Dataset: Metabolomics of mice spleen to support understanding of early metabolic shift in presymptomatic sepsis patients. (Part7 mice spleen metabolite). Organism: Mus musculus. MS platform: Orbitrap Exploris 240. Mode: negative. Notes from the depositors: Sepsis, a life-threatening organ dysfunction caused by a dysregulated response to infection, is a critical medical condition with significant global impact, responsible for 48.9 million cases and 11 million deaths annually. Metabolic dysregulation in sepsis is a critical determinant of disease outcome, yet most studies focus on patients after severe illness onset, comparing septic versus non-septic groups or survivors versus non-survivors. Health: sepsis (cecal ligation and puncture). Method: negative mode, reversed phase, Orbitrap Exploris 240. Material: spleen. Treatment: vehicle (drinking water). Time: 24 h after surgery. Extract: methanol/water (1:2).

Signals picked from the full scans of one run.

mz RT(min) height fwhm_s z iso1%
136.863 5.49 8.5e4 11 - -
138.907 5.49 8.1e4 9 - -
533.258 5.49 7.9e4 3 - -
400.170 5.50 5.5e5 3 - -
340.128 5.50 2.1e5 3 - -
681.297 5.50 1.3e5 3 - -
399.273 5.50 9.2e4 3 - -
317.091 5.50 8.5e4 3 - -
363.050 5.50 6.9e4 5 - -
370.155 5.50 6.8e4 3 - -
528.268 5.51 5.6e5 2 1 24
317.045 5.51 5.0e5 3 - -
352.101 5.51 3.0e5 3 - -
272.125 5.51 2.6e5 3 - -
776.359 5.51 1.5e5 3 1 51
443.161 5.51 1.2e5 3 - -
744.390 5.51 1.1e5 3 - -
273.055 5.51 1.0e5 2 - -
475.983 5.51 9.8e4 2 - -
299.992 5.51 8.3e4 3 - -
310.020 5.51 8.0e4 3 - -
85.030 5.52 5.9e5 3 - -
414.212 5.52 4.9e5 3 1 23
445.175 5.52 4.7e5 3 - -
490.174 5.52 4.1e5 3 - -
308.023 5.52 2.7e5 4 - -
459.210 5.52 2.3e5 3 - -
162.982 5.52 1.9e5 9 - -
638.363 5.52 1.8e5 3 2 79
461.220 5.52 1.5e5 3 - -
297.995 5.52 1.4e5 3 - -
503.101 5.52 1.4e5 3 - -
371.110 5.52 1.4e5 3 - -
154.089 5.52 1.0e5 3 - -
360.177 5.52 8.6e4 5 - -
359.055 5.52 8.6e4 3 - -
180.034 5.52 7.8e4 5 - -
394.162 5.52 7.3e4 3 - -
199.007 5.52 7.3e4 8 - -
321.067 5.52 6.8e4 3 - -
357.052 5.53 4.5e5 3 - -
365.948 5.53 3.6e5 3 1 13
536.085 5.53 3.3e5 3 1 26
125.036 5.53 2.2e5 4 - -
267.080 5.53 2.0e5 4 - -
329.057 5.53 2.0e5 3 - -
455.214 5.53 1.7e5 5 - -
155.874 5.53 1.5e5 11 - -
331.115 5.53 1.3e5 3 - -
242.080 5.53 1.2e5 3 - -
171.116 5.53 1.1e5 3 - -
357.226 5.53 1.1e5 3 - -
486.938 5.53 1.0e5 3 - -
463.983 5.53 1.0e5 3 - -
288.156 5.53 9.5e4 4 - -
151.051 5.53 8.3e4 3 - -
300.066 5.53 7.6e4 5 - -
377.973 5.54 2.5e5 3 - -
399.083 5.54 1.8e5 4 - -
384.010 5.54 1.1e5 4 - -
405.073 5.54 9.0e4 4 - -
388.173 5.54 8.1e4 3 - -
407.193 5.54 6.8e4 5 - -
624.153 5.55 4.7e5 3 - -
436.118 5.55 4.7e5 2 1 45
482.124 5.55 2.7e5 2 - -
495.050 5.55 1.5e5 2 - -
332.183 5.55 1.3e5 3 - -
723.309 5.55 1.2e5 3 - -
401.216 5.55 9.6e4 3 - -
667.376 5.55 7.5e4 3 - -
274.141 5.56 3.8e5 3 - -
329.219 5.56 3.6e5 2 - -
375.225 5.56 3.5e5 3 - -
316.152 5.56 1.7e5 3 - -
301.152 5.56 1.6e5 3 - -
472.289 5.56 1.4e5 3 - -
143.952 5.56 1.2e5 3 - -
427.079 5.56 1.1e5 3 - -
294.030 5.56 1.1e5 3 - -
845.994 5.56 1.0e5 3 - -
266.012 5.56 8.8e4 3 - -
205.035 5.56 6.8e4 6 - -
365.160 5.56 6.5e4 8 - -
299.973 5.58 6.3e5 5 1 13
419.047 5.58 6.1e5 3 1 21
147.045 5.58 5.6e5 3 - -
302.172 5.58 5.4e5 3 - -
564.194 5.58 4.3e5 3 - -
384.078 5.58 4.3e5 3 1 24
289.944 5.58 4.1e5 3 1 13
810.339 5.58 3.6e5 3 1 41
318.167 5.58 3.2e5 3 - -
265.004 5.58 3.1e5 5 - -
213.124 5.58 3.1e5 7 - -
188.941 5.58 3.0e5 3 - -
583.118 5.58 2.9e5 3 1 44
232.931 5.58 2.8e5 4 1 22
467.933 5.58 2.6e5 5 1 37
418.039 5.58 2.4e5 3 - -
470.079 5.58 2.3e5 3 - -
497.064 5.58 2.3e5 3 1 25
426.073 5.58 2.1e5 3 - -
587.006 5.58 1.7e5 3 - -
381.154 5.58 1.5e5 3 - -
157.931 5.58 1.4e5 3 - -
661.134 5.58 1.4e5 3 - -
591.151 5.58 1.3e5 3 - -
399.114 5.58 1.3e5 3 - -
318.010 5.58 1.3e5 3 - -
229.937 5.58 1.2e5 4 - -
185.947 5.58 1.2e5 3 - -
847.460 5.58 1.2e5 2 - -
315.167 5.58 1.1e5 5 - -
813.153 5.58 1.1e5 3 - -
345.178 5.58 1.1e5 3 - -
371.193 5.58 9.5e4 3 - -
141.936 5.58 9.4e4 3 - -
323.010 5.58 9.2e4 2 - -
175.942 5.58 9.2e4 4 - -
191.020 5.58 9.0e4 4 - -
186.934 5.58 8.8e4 3 - -
575.006 5.58 8.3e4 3 - -
308.007 5.58 8.1e4 3 - -
472.078 5.58 8.0e4 3 - -
694.079 5.58 7.7e4 3 - -
280.041 5.58 7.7e4 4 - -
253.968 5.58 7.5e4 3 - -
189.940 5.58 7.5e4 3 - -
420.035 5.58 7.4e4 3 - -
433.071 5.58 7.2e4 3 - -
795.261 5.59 6.0e5 3 1 45
244.130 5.59 4.4e5 3 1 10
388.199 5.59 3.1e5 3 - -
332.147 5.59 2.7e5 3 - -
371.242 5.59 2.1e5 3 - -
466.111 5.59 1.5e5 3 - -
388.040 5.59 1.5e5 3 - -
304.134 5.59 1.5e5 2 - -
245.097 5.59 1.0e5 20 - -
315.100 5.59 9.8e4 3 - -
312.951 5.59 7.4e4 5 - -
676.188 5.60 4.7e5 3 - -
361.105 5.60 4.3e5 3 - -
501.080 5.60 3.8e5 3 1 44
302.136 5.60 3.4e5 3 - -
359.194 5.60 2.1e5 3 - -
337.008 5.60 1.9e5 3 - -
347.037 5.60 1.8e5 3 - -
542.061 5.60 1.5e5 3 1 24
496.055 5.60 1.1e5 4 - -
395.170 5.60 9.6e4 3 - -
455.932 5.60 9.5e4 6 - -
473.187 5.60 9.1e4 3 - -
377.989 5.60 8.8e4 5 - -
382.006 5.61 5.0e5 3 1 13
544.293 5.61 4.9e5 3 1 24
553.293 5.61 3.1e5 3 2 61
534.297 5.61 3.1e5 3 - -
471.294 5.61 1.8e5 3 - -
371.977 5.61 1.7e5 3 1 38
298.966 5.61 1.3e5 3 - -
845.438 5.61 1.0e5 3 - -
415.231 5.61 9.5e4 2 - -
354.999 5.61 9.3e4 4 - -
66.590 5.61 8.2e4 3 - -
376.981 5.61 8.2e4 3 - -
306.999 5.61 6.6e4 5 - -
400.170 5.62 5.0e5 3 1 15
322.154 5.62 2.0e5 3 - -
631.240 5.62 1.2e5 3 - -
349.173 5.62 9.7e4 3 - -
375.977 5.62 9.1e4 4 - -
452.192 5.62 7.8e4 3 - -
349.868 5.62 7.7e4 17 - -
729.370 5.62 6.9e4 3 - -
258.146 5.63 5.9e5 4 1 10
178.978 5.63 5.8e5 15 1 4
135.902 5.63 4.8e5 5 - -
316.152 5.63 3.2e5 4 1 12
336.859 5.63 2.5e5 15 1 10
125.873 5.63 1.6e5 5 - -
137.899 5.63 1.6e5 4 - -
465.121 5.63 1.3e5 3 - -
687.442 5.63 1.2e5 3 - -
172.868 5.63 1.0e5 15 - -
217.866 5.63 9.8e4 5 - -
127.870 5.63 9.2e4 5 - -
430.145 5.63 7.6e4 3 - -
346.047 5.64 4.6e5 3 1 13
336.018 5.64 3.1e5 3 - -
160.842 5.64 2.9e5 15 - -
766.350 5.64 2.4e5 3 1 39
346.209 5.64 2.2e5 3 - -
180.900 5.64 1.9e5 15 - -
170.871 5.64 1.7e5 15 - -
215.869 5.64 1.6e5 4 - -
325.989 5.64 1.4e5 3 - -
639.177 5.64 1.4e5 3 - -
291.021 5.64 1.2e5 3 - -
